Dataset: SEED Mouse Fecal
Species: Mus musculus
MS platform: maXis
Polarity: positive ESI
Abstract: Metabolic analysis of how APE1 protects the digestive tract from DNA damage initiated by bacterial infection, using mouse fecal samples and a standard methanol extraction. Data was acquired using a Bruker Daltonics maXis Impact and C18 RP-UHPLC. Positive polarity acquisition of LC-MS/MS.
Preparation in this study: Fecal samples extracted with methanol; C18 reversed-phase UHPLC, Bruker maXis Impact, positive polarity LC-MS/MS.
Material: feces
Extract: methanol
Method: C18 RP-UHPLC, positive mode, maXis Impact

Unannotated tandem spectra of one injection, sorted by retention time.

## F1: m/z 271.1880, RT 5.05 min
81.0689, 7;
105.0706, 6;
107.0859, 6;
109.1025, 7;
119.0857, 12;
121.1044, 7;
125.0971, 7;
137.0934, 10;
145.1006, 7;
147.1176, 9;
151.0761, 5;
151.1130, 10;
157.0178, 7;
157.0994, 10;
159.1142, 6;
196.1026, 7;
211.0975, 6;
213.0226, 8;
215.1128, 7;
254.2475, 13;
271.1871, 100

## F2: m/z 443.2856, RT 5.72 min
97.0649, 7;
123.0439, 11;
133.1016, 9;
137.0592, 9;
137.0978, 6;
145.1024, 6;
147.1223, 5;
149.0954, 11;
149.1318, 6;
153.0542, 5;
153.1008, 6;
157.1014, 5;
159.1189, 10;
161.1344, 5;
171.1158, 6;
199.1500, 6;
213.1645, 6;
235.1042, 7;
237.1134, 6;
271.2278, 14;
427.3207, 6;
443.2856, 100

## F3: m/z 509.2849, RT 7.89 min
121.1007, 12;
123.0419, 25;
123.0791, 17;
149.1312, 8;
181.0832, 8;
193.0820, 8;
197.0769, 12;
207.0969, 13;
209.0761, 17;
219.1339, 7;
221.1143, 9;
237.1085, 9;
251.1328, 8;
253.1369, 11;
265.1016, 11;
267.1187, 8;
279.1174, 9;
295.1516, 10;
321.2383, 7;
507.2443, 10;
507.2896, 7;
509.2832, 100

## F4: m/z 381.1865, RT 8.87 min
121.0625, 5;
121.0999, 4;
123.0407, 3;
123.0791, 3;
123.1152, 5;
137.0550, 5;
181.0835, 5;
193.0799, 4;
209.0750, 7;
223.0909, 4;
225.0787, 4;
237.1088, 4;
251.0791, 100;
252.0819, 21;
255.1199, 4;
291.1519, 8;
308.1500, 48;
309.1546, 12;
379.1782, 4;
379.2011, 4;
379.2346, 10;
381.1845, 9

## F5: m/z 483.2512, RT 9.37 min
121.0607, 55;
123.0401, 100;
123.0794, 56;
137.0572, 44;
163.0717, 41;
165.0501, 41;
177.0872, 48;
179.1031, 38;
181.0804, 70;
193.0803, 47;
195.0980, 60;
197.0792, 39;
209.0773, 55;
221.1144, 40;
223.0924, 61;
237.1061, 74;
251.1239, 41;
255.1166, 54;
265.1034, 42;
267.1176, 41;
351.1748, 42;
481.2413, 38

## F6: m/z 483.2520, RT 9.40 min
109.0996, 38;
123.0405, 100;
123.0791, 27;
137.0560, 34;
163.0712, 25;
177.0868, 50;
179.0656, 26;
179.1006, 27;
181.0831, 39;
183.0609, 22;
193.0825, 29;
195.0962, 39;
209.0770, 31;
221.1136, 28;
223.0910, 31;
237.1075, 55;
251.1241, 26;
295.1490, 38;
351.1668, 24;
481.2360, 26;
481.2727, 21;
483.2514, 33

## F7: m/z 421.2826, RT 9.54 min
123.0410, 3;
238.0727, 3;
239.0807, 3;
251.0802, 100;
252.0837, 20;
253.0889, 2;
292.1309, 2;
308.1495, 9;
309.1574, 13;
310.1613, 2;
321.1584, 14;
322.1604, 3;
350.1970, 23;
351.2017, 7;
421.2822, 16

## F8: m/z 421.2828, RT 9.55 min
123.0404, 2;
238.0739, 2;
239.0785, 2;
251.0800, 100;
252.0835, 18;
253.0852, 2;
308.1497, 9;
309.1576, 11;
310.1587, 2;
321.1575, 13;
322.1624, 3;
350.1961, 16;
351.2002, 7;
421.2818, 11

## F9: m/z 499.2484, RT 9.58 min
123.0410, 100;
123.0802, 18;
137.0558, 27;
137.0951, 17;
165.0514, 20;
177.0858, 18;
179.0665, 20;
179.1031, 18;
181.0818, 38;
183.0614, 25;
193.0820, 32;
195.1007, 19;
197.0763, 41;
223.0917, 23;
235.1297, 21;
237.1079, 31;
253.1022, 17;
255.1193, 34;
295.1508, 19;
309.1657, 16;
497.2668, 18;
499.2471, 16

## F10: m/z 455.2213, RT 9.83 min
123.0398, 100;
123.0800, 19;
135.0767, 15;
137.0562, 15;
177.0876, 18;
179.0669, 16;
179.1025, 18;
181.0812, 34;
183.0622, 16;
187.0359, 29;
193.0815, 27;
209.0773, 46;
223.0921, 21;
237.1068, 26;
251.1222, 20;
255.1179, 26;
265.1034, 18;
267.1199, 25;
307.1483, 15;
325.1563, 17;
453.2044, 15;
453.2386, 20

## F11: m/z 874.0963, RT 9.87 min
117.0894, 2;
123.0400, 3;
137.0565, 2;
175.1328, 2;
181.0820, 2;
186.1217, 2;
195.0978, 2;
197.0773, 2;
253.1050, 2;
255.1197, 2;
441.2061, 2;
443.2161, 2;
447.2894, 2;
459.2121, 1;
563.3734, 2;
621.4134, 2;
679.4555, 2;
737.4944, 2;
871.4461, 2;
871.6515, 1;
872.5901, 4;
874.0967, 100

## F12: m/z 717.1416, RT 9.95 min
123.0407, 12;
137.0552, 10;
181.0839, 7;
193.0819, 9;
195.0965, 7;
197.0771, 11;
209.0741, 9;
211.0935, 5;
251.1222, 5;
255.1182, 7;
267.1188, 5;
295.1493, 7;
329.1544, 8;
403.1877, 5;
669.3989, 5;
713.9741, 10;
714.2205, 13;
714.4726, 13;
714.7209, 5;
715.3442, 5;
715.5668, 8;
717.1393, 100

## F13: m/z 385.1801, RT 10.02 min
95.0467, 12;
121.0602, 19;
123.0405, 39;
123.0784, 12;
137.0559, 28;
138.0628, 15;
165.0502, 18;
179.0674, 15;
179.1026, 13;
181.0830, 40;
183.0613, 65;
193.0825, 13;
195.0971, 17;
197.0763, 27;
211.0927, 13;
223.0927, 19;
237.1070, 24;
251.1226, 15;
255.1181, 100;
295.1520, 14;
383.1641, 13;
385.1808, 19

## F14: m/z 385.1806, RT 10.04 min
121.0631, 30;
123.0402, 63;
123.0794, 21;
137.0562, 33;
138.0632, 18;
139.0726, 12;
167.0275, 14;
177.0858, 13;
179.0663, 35;
181.0803, 39;
183.0614, 75;
193.0791, 15;
195.0965, 21;
197.0760, 31;
221.1147, 12;
223.0929, 17;
237.1071, 19;
251.1231, 14;
253.1031, 26;
255.1185, 100;
383.1999, 16;
385.1798, 21

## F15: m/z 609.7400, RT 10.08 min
95.0841, 7;
121.0622, 7;
123.0399, 25;
137.0554, 7;
181.0818, 19;
193.0821, 7;
195.0968, 12;
197.0771, 17;
209.0759, 14;
211.0916, 10;
221.1136, 7;
223.0917, 9;
235.1285, 7;
237.1086, 9;
255.1169, 9;
265.1003, 7;
267.1205, 7;
323.1465, 7;
329.1537, 11;
607.2996, 9;
607.4051, 7;
609.7420, 100

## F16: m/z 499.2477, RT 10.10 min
121.0599, 22;
123.0401, 100;
137.0561, 54;
179.0662, 32;
181.0817, 75;
183.0610, 29;
193.0805, 29;
195.0971, 42;
197.0760, 40;
209.0760, 25;
221.1125, 27;
223.0928, 37;
235.1297, 27;
237.1082, 49;
253.1028, 22;
255.1166, 52;
267.1188, 33;
295.1508, 25;
309.1660, 29;
311.1435, 22;
497.2660, 26;
499.2492, 29

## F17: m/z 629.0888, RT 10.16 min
123.0406, 14;
137.0554, 10;
165.0502, 4;
181.0813, 8;
193.0812, 4;
195.0958, 4;
197.0755, 8;
209.0777, 6;
211.0913, 4;
223.0931, 5;
237.1083, 7;
251.1230, 4;
255.1168, 6;
267.1167, 5;
309.1634, 4;
311.1404, 4;
313.1597, 5;
325.1596, 5;
329.1549, 9;
341.1561, 5;
627.5250, 12;
629.0861, 100

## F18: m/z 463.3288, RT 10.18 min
123.0408, 5;
223.0922, 2;
239.0801, 18;
251.0798, 100;
252.0837, 26;
253.0895, 3;
255.1165, 3;
294.1319, 2;
322.1670, 2;
334.1778, 2;
350.1960, 31;
351.2033, 50;
352.2056, 13;
363.2028, 9;
461.3121, 3;
461.3550, 4;
463.3283, 27

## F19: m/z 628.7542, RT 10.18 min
123.0404, 9;
137.0557, 3;
179.0655, 3;
181.0821, 4;
193.0813, 4;
195.0973, 4;
197.0769, 3;
209.0758, 4;
211.0917, 2;
223.0938, 3;
237.1068, 4;
255.1178, 4;
267.1189, 3;
269.1341, 2;
307.1492, 2;
313.1618, 3;
329.1531, 8;
341.1539, 4;
389.2490, 3;
447.2924, 3;
571.5041, 2;
628.7538, 100

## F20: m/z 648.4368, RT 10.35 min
123.0412, 6;
137.0573, 3;
181.0823, 5;
183.0609, 2;
195.1000, 3;
197.0780, 5;
209.0764, 3;
211.0935, 2;
223.0931, 2;
237.1088, 3;
251.1234, 3;
255.1191, 3;
329.1548, 10;
341.1545, 4;
343.1731, 3;
409.2650, 2;
563.3734, 2;
585.5171, 3;
621.4196, 2;
645.5104, 3;
645.5414, 3;
648.4365, 100

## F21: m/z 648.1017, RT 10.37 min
123.0407, 5;
137.0557, 3;
181.0811, 2;
195.0979, 2;
197.0772, 4;
209.0775, 1;
223.0948, 1;
237.1091, 2;
253.1018, 2;
255.1197, 4;
295.1468, 2;
329.1539, 6;
341.1563, 2;
389.2503, 3;
409.2608, 2;
438.2812, 2;
447.2883, 2;
505.3323, 2;
585.5132, 1;
621.4108, 2;
645.5419, 4;
648.1013, 100

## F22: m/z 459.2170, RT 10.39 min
109.0994, 15;
123.0400, 100;
137.0568, 67;
138.0633, 23;
165.0510, 19;
179.0671, 20;
179.1052, 19;
181.0822, 53;
183.0611, 65;
193.0802, 36;
195.0968, 26;
197.0773, 33;
209.0777, 22;
211.0925, 19;
237.1087, 35;
253.1047, 20;
255.1194, 59;
269.1324, 33;
311.1445, 18;
329.1536, 16;
403.3163, 15;
457.3364, 24

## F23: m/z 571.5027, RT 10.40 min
121.0615, 4;
123.0402, 14;
137.0564, 9;
181.0812, 12;
195.0985, 7;
197.0769, 10;
209.0796, 6;
211.0906, 4;
223.0911, 5;
235.1290, 4;
237.1065, 9;
251.1239, 4;
253.1015, 4;
255.1164, 5;
267.1174, 5;
295.1487, 3;
313.1598, 5;
325.1617, 3;
329.1554, 7;
569.2899, 4;
569.4857, 9;
571.5012, 100

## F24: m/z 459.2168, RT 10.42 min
121.0620, 29;
123.0408, 100;
125.0191, 15;
137.0563, 51;
138.0621, 20;
165.0512, 24;
179.0667, 21;
181.0819, 53;
183.0611, 37;
193.0851, 18;
195.0983, 28;
197.0760, 44;
209.0780, 17;
237.1065, 27;
251.1225, 20;
255.1172, 58;
267.1217, 15;
269.1348, 28;
329.1555, 24;
457.2426, 22;
457.3015, 16;
457.3397, 24

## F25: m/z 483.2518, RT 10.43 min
123.0411, 100;
137.0571, 30;
177.0896, 22;
179.0658, 35;
181.0816, 70;
193.0826, 34;
195.0967, 24;
209.0750, 34;
221.1126, 35;
223.0908, 27;
235.1290, 43;
237.1089, 50;
239.0878, 25;
251.1234, 40;
255.1183, 24;
277.1382, 36;
293.1726, 24;
295.1502, 22;
351.1736, 29;
481.2413, 31;
481.2682, 29;
483.2567, 29

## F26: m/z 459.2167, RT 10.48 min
121.0614, 20;
123.0404, 100;
137.0563, 29;
139.0721, 20;
165.0530, 22;
179.0670, 30;
179.1025, 19;
181.0811, 44;
183.0614, 36;
193.0811, 31;
195.0957, 28;
197.0762, 57;
209.0773, 31;
211.0922, 26;
221.1100, 21;
223.0928, 23;
253.1381, 18;
255.1189, 48;
267.1168, 18;
269.1345, 20;
457.3204, 21;
457.3532, 19

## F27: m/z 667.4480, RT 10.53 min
123.0404, 6;
137.0565, 3;
179.0667, 2;
181.0808, 3;
193.0814, 3;
195.0976, 2;
197.0762, 3;
223.0922, 2;
237.1083, 3;
251.1244, 3;
255.1179, 3;
311.1428, 2;
329.1556, 3;
341.1530, 2;
369.1856, 2;
389.2444, 2;
409.2619, 2;
438.2830, 2;
447.2874, 2;
496.3249, 2;
563.3680, 2;
667.4478, 100

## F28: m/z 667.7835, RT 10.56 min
117.0889, 2;
123.0406, 3;
137.0550, 2;
181.0805, 1;
195.0981, 1;
197.0780, 2;
209.0766, 2;
237.1076, 2;
253.1049, 1;
255.1189, 2;
295.1492, 1;
329.1544, 2;
380.2445, 1;
389.2472, 2;
409.2620, 2;
438.2822, 2;
447.2912, 2;
467.3059, 2;
505.3307, 1;
525.3466, 1;
563.3692, 1;
667.7820, 100

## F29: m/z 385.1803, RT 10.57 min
121.0616, 21;
123.0409, 64;
123.0788, 12;
125.0187, 12;
137.0557, 12;
164.0802, 11;
179.0679, 21;
179.1009, 15;
181.0814, 30;
183.0608, 46;
193.0800, 19;
195.0978, 21;
197.0762, 29;
209.0763, 13;
223.0900, 15;
237.1104, 19;
251.1239, 20;
253.1024, 18;
255.1181, 100;
295.1502, 19;
383.1983, 24;
385.1846, 11

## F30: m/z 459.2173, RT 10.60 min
121.0615, 29;
123.0416, 100;
137.0559, 58;
138.0630, 24;
139.0715, 16;
165.0517, 33;
179.0666, 31;
179.1038, 20;
181.0814, 62;
183.0604, 41;
195.0971, 28;
197.0781, 55;
209.0762, 30;
237.1095, 22;
251.1257, 20;
255.1206, 86;
267.1151, 24;
269.1342, 36;
271.1133, 21;
329.1538, 18;
457.3443, 25;
459.2189, 22
